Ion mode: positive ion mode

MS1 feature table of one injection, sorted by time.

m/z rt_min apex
509.491 17.16 2.0e1
676.658 17.17 4.1e1
605.573 17.17 3.8e1
674.668 17.17 3.7e1
560.517 17.17 3.5e1
718.720 17.17 2.5e1
712.650 17.17 2.4e1
571.487 17.17 2.2e1
701.701 17.17 1.6e1
742.740 17.17 1.2e1
259.154 17.17 1.0e1
590.571 17.18 4.9e1
574.537 17.18 3.2e1
575.531 17.18 3.1e1
441.304 17.18 3.0e1
717.704 17.18 1.7e1
149.019 17.18 1.2e1
554.568 17.18 4.7e1
656.610 17.18 3.1e1
570.471 17.18 2.7e1
507.480 17.18 2.3e1
304.972 17.18 1.2e1
524.523 17.19 4.6e1
577.547 17.19 3.8e1
698.228 17.19 3.1e1
217.107 17.19 2.7e1
643.590 17.19 2.6e1
729.712 17.19 1.8e1
494.488 17.19 1.6e1
713.682 17.19 1.5e1
500.520 17.19 1.4e1
447.373 17.19 1.3e1
105.960 17.19 1.2e1
684.206 17.20 4.6e1
548.520 17.20 4.5e1
621.608 17.20 4.2e1
537.517 17.20 3.9e1
487.378 17.20 3.3e1
489.418 17.20 1.5e1
251.187 17.20 6.1e0
538.534 17.21 4.4e1
522.496 17.21 3.7e1
563.541 17.21 3.5e1
559.496 17.21 3.3e1
694.688 17.21 3.1e1
700.231 17.21 2.4e1
465.410 17.21 1.2e1
454.438 17.21 1.0e1
750.774 17.21 9.1e0
407.343 17.21 6.2e0
630.602 17.22 4.4e1
339.347 17.22 3.6e1
546.499 17.22 3.0e1
672.655 17.22 3.0e1
502.446 17.22 1.3e1
197.979 17.22 8.1e0
595.600 17.23 5.1e1
704.695 17.23 3.9e1
573.524 17.23 3.6e1
714.675 17.23 3.4e1
570.595 17.23 3.2e1
586.534 17.23 2.9e1
631.591 17.23 2.7e1
112.092 17.23 2.5e1
532.491 17.23 1.8e1
541.559 17.23 1.8e1
451.386 17.23 1.1e1
453.408 17.23 1.1e1
712.259 17.23 1.0e1
199.184 17.23 7.1e0
533.492 17.23 3.5e1
496.482 17.23 2.7e1
464.401 17.23 1.6e1
478.425 17.23 1.3e1
593.571 17.24 5.0e1
656.609 17.24 3.6e1
587.522 17.24 3.2e1
506.462 17.24 2.9e1
712.682 17.24 2.3e1
555.577 17.24 2.1e1
355.287 17.24 1.7e1
662.640 17.25 5.1e1
602.559 17.25 4.9e1
567.567 17.25 4.7e1
582.601 17.25 4.7e1
603.566 17.25 3.2e1
507.472 17.25 2.1e1
686.214 17.25 1.9e1
543.463 17.25 1.7e1
466.420 17.25 1.7e1
613.662 17.25 9.1e0
149.940 17.25 7.3e0
692.703 17.26 4.4e1
540.552 17.26 4.3e1
217.111 17.26 3.1e1
158.969 17.26 2.1e1
475.399 17.26 1.7e1
733.726 17.26 1.5e1
658.631 17.27 3.8e1
589.549 17.27 3.7e1
559.503 17.27 3.0e1
584.610 17.27 2.4e1
756.716 17.27 1.6e1
516.456 17.27 1.5e1
331.209 17.27 9.1e0
633.604 17.28 4.2e1
684.648 17.28 2.7e1
441.298 17.28 2.6e1
542.553 17.28 2.5e1
301.155 17.28 1.1e1
588.546 17.29 4.8e1
605.577 17.29 4.4e1
642.583 17.29 3.5e1
413.272 17.29 3.2e1
523.504 17.29 2.3e1
525.521 17.29 2.2e1
518.468 17.29 2.1e1
421.336 17.29 1.8e1
408.369 17.29 1.5e1
736.791 17.29 1.4e1
483.382 17.29 1.2e1
628.585 17.29 4.0e1
508.479 17.29 3.5e1
589.534 17.29 3.3e1
675.652 17.29 3.0e1
517.455 17.29 2.5e1
495.458 17.29 1.8e1
107.971 17.29 8.6e0
616.571 17.30 4.6e1
537.510 17.30 3.8e1
565.551 17.30 3.8e1
543.453 17.30 1.9e1
365.894 17.30 9.1e0
651.645 17.31 3.3e1
601.549 17.31 3.0e1
519.471 17.31 2.5e1
467.433 17.31 1.5e1
576.561 17.32 5.0e1
579.554 17.32 4.1e1
560.517 17.32 3.7e1
691.688 17.32 2.2e1
424.396 17.32 8.1e0
569.588 17.33 3.3e1
748.763 17.33 1.8e1
614.552 17.34 4.5e1
182.193 17.34 4.0e1
621.608 17.34 4.0e1
573.512 17.34 3.4e1
670.640 17.34 3.3e1
575.538 17.34 3.2e1
698.669 17.34 3.0e1
599.529 17.34 2.8e1
129.992 17.34 1.6e1
683.620 17.34 1.5e1
463.400 17.34 1.1e1
563.530 17.34 4.6e1
718.733 17.34 2.3e1
597.491 17.34 1.4e1
236.987 17.34 1.3e1
603.554 17.35 4.0e1
732.730 17.35 2.4e1
660.638 17.36 5.1e1
607.599 17.36 4.8e1
534.506 17.36 4.6e1
226.958 17.36 3.6e1
596.625 17.37 4.3e1
672.654 17.37 3.3e1
170.108 17.37 1.7e1
483.473 17.37 1.6e1
538.530 17.38 4.7e1
524.521 17.38 4.0e1
570.478 17.38 3.8e1
541.559 17.38 2.3e1
497.489 17.38 1.6e1
729.721 17.38 1.1e1
629.575 17.39 2.2e1
693.724 17.39 1.9e1
478.443 17.39 1.7e1
724.733 17.39 1.6e1
407.339 17.39 8.1e0
587.533 17.39 3.1e1
619.586 17.39 3.0e1
494.471 17.39 2.3e1
655.604 17.39 1.9e1
635.635 17.40 4.2e1
510.502 17.40 3.1e1
730.715 17.40 2.3e1
197.983 17.40 1.2e1
619.436 17.40 1.0e1
662.661 17.41 5.0e1
674.654 17.41 5.0e1
651.666 17.41 3.7e1
702.676 17.41 3.6e1
614.567 17.41 3.5e1
628.585 17.41 3.3e1
645.613 17.41 2.6e1
556.573 17.41 2.6e1
103.959 17.41 2.5e1
717.714 17.41 1.5e1
493.443 17.41 1.5e1
259.161 17.41 9.1e0
589.546 17.42 3.8e1
603.556 17.42 3.6e1
612.630 17.42 2.6e1
559.490 17.42 2.5e1
716.700 17.42 2.4e1
672.643 17.43 4.3e1
492.449 17.43 2.0e1
326.881 17.43 1.7e1
111.018 17.43 1.1e1
576.550 17.44 5.2e1
477.433 17.44 1.7e1
468.441 17.44 1.2e1
105.956 17.44 1.1e1
435.376 17.44 6.4e0
690.680 17.45 4.4e1
658.630 17.45 4.2e1
574.536 17.45 4.0e1
136.026 17.45 2.4e1
495.470 17.45 2.1e1
746.749 17.45 1.7e1
711.648 17.45 1.4e1
788.730 17.45 7.5e0
526.534 17.45 4.3e1
621.604 17.45 3.7e1
602.568 17.45 3.7e1
413.278 17.45 3.0e1
545.488 17.45 2.3e1
488.423 17.45 1.4e1
540.549 17.46 4.3e1
600.546 17.46 3.7e1
549.520 17.46 3.1e1
700.673 17.46 3.0e1
507.463 17.46 2.8e1
675.662 17.46 2.7e1
339.360 17.46 2.4e1
503.427 17.46 1.5e1
742.690 17.46 1.4e1
124.089 17.46 1.3e1
771.767 17.46 1.0e1
596.609 17.47 4.9e1
659.629 17.47 2.9e1
675.646 17.47 2.7e1
585.513 17.47 2.5e1
695.719 17.47 1.8e1
713.661 17.47 1.6e1
493.456 17.47 1.4e1
629.583 17.48 2.8e1
598.522 17.48 2.7e1
158.967 17.48 2.5e1
523.491 17.48 2.5e1
557.478 17.48 2.0e1
459.369 17.48 8.1e0
651.653 17.49 3.7e1
716.717 17.49 3.1e1
215.131 17.49 1.9e1
707.699 17.49 1.4e1
548.506 17.50 5.1e1
644.606 17.50 4.9e1
581.575 17.50 4.3e1
647.642 17.50 3.2e1
626.556 17.50 2.2e1
451.402 17.50 1.0e1
644.621 17.50 4.3e1
536.518 17.50 4.2e1
591.570 17.50 4.1e1
640.657 17.50 3.2e1
567.560 17.50 3.1e1
584.509 17.50 2.5e1
509.490 17.50 2.0e1
479.439 17.50 1.7e1
529.451 17.50 1.7e1
562.536 17.51 5.1e1
601.540 17.51 4.2e1
677.674 17.51 4.1e1
642.600 17.51 3.3e1
579.561 17.52 4.2e1
565.557 17.52 4.1e1
551.531 17.52 3.8e1
588.549 17.52 3.8e1
744.726 17.52 2.1e1
259.150 17.52 1.4e1
476.434 17.52 1.2e1
607.588 17.53 3.9e1
649.653 17.53 3.4e1
688.680 17.53 3.3e1
559.492 17.53 2.4e1
510.503 17.53 2.3e1
627.577 17.53 1.7e1
589.547 17.54 4.1e1
586.537 17.54 3.2e1
520.491 17.54 2.8e1
498.500 17.54 2.0e1
731.691 17.54 1.6e1
392.295 17.54 1.0e1
508.499 17.55 2.9e1
572.509 17.55 2.0e1
729.695 17.55 1.6e1
605.586 17.56 4.8e1
590.573 17.56 4.7e1
595.599 17.56 4.6e1
112.088 17.56 3.2e1
565.539 17.56 3.2e1
556.475 17.56 1.8e1
466.437 17.56 1.4e1
576.554 17.56 4.9e1
273.173 17.56 4.7e1
548.520 17.56 4.4e1
553.546 17.56 3.9e1
546.506 17.56 2.9e1
521.477 17.56 2.3e1
506.480 17.56 2.1e1
149.028 17.56 9.8e0
136.027 17.57 3.0e1
708.713 17.57 2.5e1
521.494 17.57 2.5e1
720.721 17.57 2.3e1
676.666 17.58 4.9e1
704.700 17.58 3.4e1
716.697 17.58 2.5e1
693.715 17.58 2.3e1
543.455 17.58 1.9e1
528.548 17.58 1.6e1
167.157 17.58 9.1e0
602.572 17.59 4.3e1
532.482 17.59 2.5e1
717.705 17.59 2.3e1
487.366 17.59 1.6e1
617.576 17.60 3.0e1
469.918 17.60 2.2e1
478.436 17.60 1.7e1
599.525 17.61 3.0e1
413.272 17.61 2.5e1
559.500 17.61 2.4e1
401.939 17.61 2.0e1
611.518 17.61 1.8e1
102.094 17.61 1.4e1
538.529 17.61 4.5e1
609.602 17.61 4.1e1
628.578 17.61 3.7e1
490.421 17.61 1.3e1
870.782 17.61 1.2e1
605.898 17.61 1.1e1
662.658 17.62 5.1e1
593.576 17.62 4.1e1
721.741 17.62 1.7e1
683.622 17.62 1.6e1
516.449 17.62 1.6e1
197.975 17.62 1.1e1
534.500 17.63 4.1e1
560.520 17.63 3.6e1
551.531 17.63 3.4e1
767.757 17.63 1.3e1
124.089 17.63 1.0e1
660.649 17.64 4.9e1
678.681 17.64 4.7e1
658.615 17.64 4.5e1
603.563 17.64 4.5e1
613.547 17.64 2.4e1
643.591 17.64 2.3e1
511.513 17.64 1.8e1
570.475 17.64 1.7e1
768.724 17.64 1.4e1
605.579 17.65 4.4e1
536.525 17.65 3.8e1
498.901 17.65 3.7e1
633.612 17.65 3.4e1
712.671 17.65 2.3e1
525.526 17.65 2.0e1
517.448 17.65 1.9e1
710.652 17.65 1.8e1
616.579 17.66 5.2e1
614.559 17.66 3.4e1
584.608 17.66 3.1e1
684.647 17.66 2.8e1
518.476 17.66 1.8e1
638.657 17.67 4.6e1
577.539 17.67 3.8e1
626.607 17.67 3.3e1
521.476 17.67 3.2e1
802.784 17.67 2.2e1
217.105 17.67 2.1e1
215.130 17.67 1.8e1
401.940 17.67 1.7e1
697.647 17.67 1.7e1
102.091 17.67 1.5e1
666.671 17.67 4.3e1
688.658 17.67 3.8e1
571.491 17.67 3.2e1
520.483 17.67 3.1e1
716.682 17.67 2.9e1
627.567 17.67 2.2e1
530.858 17.67 1.7e1
736.723 17.67 1.6e1
647.632 17.68 3.4e1
599.533 17.68 2.9e1
543.467 17.68 2.6e1
555.567 17.68 2.6e1
498.496 17.68 2.0e1
720.734 17.68 2.0e1
